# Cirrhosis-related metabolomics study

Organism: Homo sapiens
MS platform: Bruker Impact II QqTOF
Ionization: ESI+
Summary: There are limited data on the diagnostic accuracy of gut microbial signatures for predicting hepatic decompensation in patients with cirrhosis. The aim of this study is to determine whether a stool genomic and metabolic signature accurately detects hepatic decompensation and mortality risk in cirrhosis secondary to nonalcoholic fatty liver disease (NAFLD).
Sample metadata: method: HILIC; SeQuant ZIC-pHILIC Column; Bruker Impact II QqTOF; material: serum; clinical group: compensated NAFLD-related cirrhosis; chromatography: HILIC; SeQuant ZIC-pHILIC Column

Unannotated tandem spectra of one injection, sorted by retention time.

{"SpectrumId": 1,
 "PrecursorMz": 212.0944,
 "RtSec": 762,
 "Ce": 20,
 "ms2": {"212.0967": 100}}

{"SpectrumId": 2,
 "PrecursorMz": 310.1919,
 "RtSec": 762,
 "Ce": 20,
 "ms2": {"296.1718": 24, "295.1692": 100, "223.1123": 6}}

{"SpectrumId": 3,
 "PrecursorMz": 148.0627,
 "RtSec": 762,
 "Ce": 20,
 "ms2": {"84.0447": 100}}

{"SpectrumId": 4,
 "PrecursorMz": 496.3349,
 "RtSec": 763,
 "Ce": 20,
 "ms2": {"496.3411": 100, "184.0730": 66}}

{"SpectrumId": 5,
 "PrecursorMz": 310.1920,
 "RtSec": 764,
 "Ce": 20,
 "ms2": {"296.1716": 20, "295.1680": 100, "223.1131": 5}}

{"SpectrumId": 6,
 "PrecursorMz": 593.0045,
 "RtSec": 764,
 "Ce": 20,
 "ms2": {"363.0170": 71, "248.0215": 100, "230.9979": 24, "133.0285": 79}}

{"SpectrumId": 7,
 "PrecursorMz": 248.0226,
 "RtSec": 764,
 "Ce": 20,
 "ms2": {"246.2063": 79, "133.0289": 100, "116.0015": 48}}

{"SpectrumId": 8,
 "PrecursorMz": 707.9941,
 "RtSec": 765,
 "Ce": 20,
 "ms2": {"478.0094": 94, "363.0155": 100, "248.0229": 82, "133.0287": 43}}

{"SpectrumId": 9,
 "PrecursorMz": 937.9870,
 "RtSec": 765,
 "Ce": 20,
 "ms2": {"709.9930": 24, "708.0010": 61, "594.9987": 27, "593.0034": 100, "478.0082": 41}}

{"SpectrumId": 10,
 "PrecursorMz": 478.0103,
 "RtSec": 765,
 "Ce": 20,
 "ms2": {"248.0210": 78, "133.0284": 100}}

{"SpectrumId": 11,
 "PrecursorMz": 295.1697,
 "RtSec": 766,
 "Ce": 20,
 "ms2": {"295.1661": 100}}

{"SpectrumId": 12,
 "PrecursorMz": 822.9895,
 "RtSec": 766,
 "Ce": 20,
 "ms2": {"592.9996": 100, "478.0093": 93, "363.0191": 73, "248.0225": 62}}

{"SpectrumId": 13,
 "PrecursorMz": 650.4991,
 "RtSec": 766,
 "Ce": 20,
 "ms2": {"593.0000": 45, "478.0090": 48, "248.0209": 67, "133.0284": 100}}

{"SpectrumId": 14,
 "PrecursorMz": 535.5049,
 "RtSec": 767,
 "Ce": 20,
 "ms2": {"248.0233": 100}}

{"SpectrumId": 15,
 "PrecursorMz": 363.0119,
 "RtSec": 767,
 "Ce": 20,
 "ms2": {"133.0284": 100, "116.0007": 13}}

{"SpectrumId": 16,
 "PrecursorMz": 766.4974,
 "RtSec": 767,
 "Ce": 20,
 "ms2": {"593.0041": 70, "535.5049": 77, "248.0222": 100, "133.0282": 82}}

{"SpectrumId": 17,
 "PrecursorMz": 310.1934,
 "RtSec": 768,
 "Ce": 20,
 "ms2": {"296.1717": 21, "295.1686": 100}}

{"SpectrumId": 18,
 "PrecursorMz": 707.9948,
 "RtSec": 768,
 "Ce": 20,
 "ms2": {"593.0050": 31, "478.0099": 90, "363.0167": 100, "248.0223": 100, "133.0286": 67}}

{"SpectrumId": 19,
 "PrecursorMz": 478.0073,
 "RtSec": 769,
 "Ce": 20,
 "ms2": {"248.0219": 50, "133.0269": 100}}

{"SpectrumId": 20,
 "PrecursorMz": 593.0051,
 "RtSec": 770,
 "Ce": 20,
 "ms2": {"363.0139": 64, "248.0216": 100, "133.0286": 34}}

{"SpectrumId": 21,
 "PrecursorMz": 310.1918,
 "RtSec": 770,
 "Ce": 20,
 "ms2": {"296.1724": 19, "295.1695": 100, "223.1128": 5}}

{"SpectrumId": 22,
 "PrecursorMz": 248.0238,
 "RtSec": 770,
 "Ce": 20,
 "ms2": {"246.2061": 100, "133.0278": 87, "116.0012": 54, "88.0755": 18}}

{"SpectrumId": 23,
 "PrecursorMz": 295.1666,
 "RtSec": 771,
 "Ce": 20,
 "ms2": {"295.1676": 100}}

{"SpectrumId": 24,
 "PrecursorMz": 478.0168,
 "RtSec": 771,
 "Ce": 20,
 "ms2": {"248.0212": 88, "133.0282": 100}}

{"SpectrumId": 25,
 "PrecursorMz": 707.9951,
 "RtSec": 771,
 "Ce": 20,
 "ms2": {"478.0096": 63, "363.0123": 100, "248.0227": 56}}

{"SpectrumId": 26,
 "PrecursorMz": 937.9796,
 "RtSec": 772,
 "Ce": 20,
 "ms2": {"707.9946": 88, "593.0056": 100}}

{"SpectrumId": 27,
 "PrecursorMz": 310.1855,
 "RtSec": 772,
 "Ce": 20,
 "ms2": {"296.1725": 17, "295.1694": 100, "223.1121": 7}}

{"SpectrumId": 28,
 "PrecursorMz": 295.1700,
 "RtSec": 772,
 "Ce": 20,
 "ms2": {"295.1686": 100, "276.1441": 51}}

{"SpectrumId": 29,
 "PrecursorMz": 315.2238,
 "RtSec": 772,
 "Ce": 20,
 "ms2": {"313.2161": 57, "299.2008": 35, "193.1233": 100, "135.1176": 40, "109.1024": 29, "93.0706": 59, "81.0699": 44}}

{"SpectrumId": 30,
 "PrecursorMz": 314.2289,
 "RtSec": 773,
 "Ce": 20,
 "ms2": {"312.2044": 45, "299.1986": 49, "193.1225": 100, "135.1172": 53, "109.1022": 42, "93.0697": 44, "81.0703": 43}}

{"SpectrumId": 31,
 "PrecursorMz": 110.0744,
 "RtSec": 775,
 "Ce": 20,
 "ms2": {"83.0603": 98, "82.0523": 100}}

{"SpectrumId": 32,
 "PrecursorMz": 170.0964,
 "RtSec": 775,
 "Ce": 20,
 "ms2": {"170.0941": 45, "126.1032": 13, "124.0868": 15, "109.0764": 35, "97.0746": 19, "96.0679": 100, "95.0606": 26, "83.0610": 9, "68.0495": 8}}

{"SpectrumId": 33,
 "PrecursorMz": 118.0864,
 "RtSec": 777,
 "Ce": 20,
 "ms2": {"118.0868": 100}}

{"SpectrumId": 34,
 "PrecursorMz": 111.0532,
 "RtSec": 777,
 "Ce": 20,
 "ms2": {"111.0546": 61, "83.0599": 65, "82.0527": 100}}

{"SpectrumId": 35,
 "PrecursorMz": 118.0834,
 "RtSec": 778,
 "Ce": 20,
 "ms2": {"118.0868": 100}}

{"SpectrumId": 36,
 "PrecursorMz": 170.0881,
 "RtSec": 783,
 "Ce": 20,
 "ms2": {"126.1033": 20, "125.0722": 8, "124.0880": 10, "109.0761": 34, "97.0749": 18, "96.0682": 100, "95.0604": 24, "83.0606": 8, "68.0492": 5}}

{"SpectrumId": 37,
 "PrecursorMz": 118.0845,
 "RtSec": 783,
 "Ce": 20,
 "ms2": {"118.0870": 100}}

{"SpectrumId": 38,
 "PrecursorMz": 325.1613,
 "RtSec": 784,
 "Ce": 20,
 "ms2": {"170.0930": 100}}

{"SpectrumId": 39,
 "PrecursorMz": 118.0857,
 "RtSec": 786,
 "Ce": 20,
 "ms2": {"118.0868": 100}}

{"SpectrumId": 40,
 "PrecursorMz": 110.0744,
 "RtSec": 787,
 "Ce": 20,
 "ms2": {"110.0713": 38, "83.0597": 66, "82.0522": 100}}

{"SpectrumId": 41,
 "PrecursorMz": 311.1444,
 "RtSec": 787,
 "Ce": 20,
 "ms2": {"156.0764": 100, "110.0723": 44}}

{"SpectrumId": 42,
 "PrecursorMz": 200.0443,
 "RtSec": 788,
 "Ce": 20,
 "ms2": {"119.0202": 84, "98.9754": 100}}

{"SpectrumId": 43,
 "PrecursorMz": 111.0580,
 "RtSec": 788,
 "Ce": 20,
 "ms2": {"111.0557": 100, "83.0618": 59, "82.0519": 78}}

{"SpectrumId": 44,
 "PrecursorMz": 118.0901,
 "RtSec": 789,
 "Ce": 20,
 "ms2": {"118.0869": 100}}

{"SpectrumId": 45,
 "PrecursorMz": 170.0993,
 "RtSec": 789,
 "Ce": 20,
 "ms2": {"126.1035": 21, "125.0715": 5, "124.0874": 12, "109.0762": 36, "97.0754": 20, "96.0682": 100, "95.0601": 31, "83.0600": 9, "68.0494": 4}}

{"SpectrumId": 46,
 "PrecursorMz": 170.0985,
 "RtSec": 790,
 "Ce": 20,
 "ms2": {"126.1031": 18, "125.0718": 7, "124.0872": 9, "109.0767": 33, "97.0758": 21, "96.0681": 100, "95.0606": 24, "83.0605": 10, "68.0498": 6}}

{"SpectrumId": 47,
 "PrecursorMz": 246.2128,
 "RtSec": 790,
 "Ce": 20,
 "ms2": {"228.1966": 96, "88.0765": 100, "70.0657": 97}}

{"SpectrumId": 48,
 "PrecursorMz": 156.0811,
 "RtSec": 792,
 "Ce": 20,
 "ms2": {"156.0778": 8, "111.0747": 5, "110.0717": 100, "95.0602": 10, "93.0446": 13, "83.0604": 22, "82.0526": 9}}

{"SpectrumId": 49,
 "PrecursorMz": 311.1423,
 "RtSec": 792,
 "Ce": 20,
 "ms2": {"156.0770": 100, "110.0719": 25}}

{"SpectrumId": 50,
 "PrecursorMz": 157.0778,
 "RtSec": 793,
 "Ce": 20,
 "ms2": {"111.0751": 6, "110.0716": 100, "95.0606": 7, "93.0449": 11, "83.0605": 21, "82.0526": 9}}

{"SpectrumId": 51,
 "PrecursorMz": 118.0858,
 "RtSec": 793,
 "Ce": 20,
 "ms2": {"118.0868": 100}}
